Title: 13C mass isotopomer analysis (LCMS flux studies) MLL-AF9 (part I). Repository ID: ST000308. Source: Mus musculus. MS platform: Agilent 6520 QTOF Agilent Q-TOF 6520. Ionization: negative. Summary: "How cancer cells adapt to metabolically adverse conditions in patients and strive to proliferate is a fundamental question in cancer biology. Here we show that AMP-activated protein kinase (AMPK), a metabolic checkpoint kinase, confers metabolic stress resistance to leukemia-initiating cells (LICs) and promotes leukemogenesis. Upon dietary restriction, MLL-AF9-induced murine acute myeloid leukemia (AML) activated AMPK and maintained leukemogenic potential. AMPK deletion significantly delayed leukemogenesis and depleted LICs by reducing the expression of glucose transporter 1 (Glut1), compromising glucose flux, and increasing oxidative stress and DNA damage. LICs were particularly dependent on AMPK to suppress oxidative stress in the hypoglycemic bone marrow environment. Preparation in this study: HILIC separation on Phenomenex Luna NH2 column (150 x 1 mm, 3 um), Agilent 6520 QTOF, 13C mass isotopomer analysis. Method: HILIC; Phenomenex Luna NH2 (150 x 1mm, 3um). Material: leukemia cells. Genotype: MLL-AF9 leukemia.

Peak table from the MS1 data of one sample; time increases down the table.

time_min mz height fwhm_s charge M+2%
28.50 392.290 3.9e3 71 - -
28.50 997.012 2.2e3 6 - -
28.50 795.186 1.4e3 67 - -
28.50 742.183 1.4e3 19 - -
28.50 801.135 1.4e3 33 - -
28.50 829.952 1.2e3 28 - -
28.51 653.125 2.1e3 21 - -
28.53 685.514 1.4e3 9 - -
28.53 317.097 1.3e3 9 - -
28.55 844.591 1.6e3 19 - -
28.55 273.154 1.5e3 8 - -
28.55 395.271 1.4e3 20 - -
28.55 568.214 1.3e3 41 - -
28.56 909.138 4.0e3 33 1 -
28.56 276.931 2.1e3 204 - -
28.56 330.080 1.8e3 58 - -
28.56 772.190 1.2e3 19 - -
28.58 861.222 3.7e3 25 1 81
28.58 830.450 1.3e3 10 - -
28.58 210.929 1.2e3 17 - -
28.60 331.267 1.5e3 38 - -
28.61 907.138 4.5e3 39 1 -
28.61 653.483 1.7e3 135 - -
28.63 331.102 2.3e3 35 - -
28.63 681.507 1.4e3 16 - -
28.65 866.575 2.1e3 89 - -
28.65 314.905 1.6e3 100 - -
28.65 372.133 1.5e3 136 - -
28.66 260.917 2.2e3 12 - -
28.66 371.240 1.7e3 61 - -
28.66 757.497 1.7e3 43 - -
28.66 566.221 1.5e3 37 - -
28.66 316.061 1.3e3 10 - -
28.66 193.053 1.3e3 5 - -
28.66 618.153 1.3e3 14 - -
28.68 580.079 3.2e3 155 - -
28.68 289.062 2.3e3 44 - -
28.68 678.501 1.9e3 30 - -
28.68 619.151 1.6e3 21 - -
28.68 472.247 1.3e3 33 - -
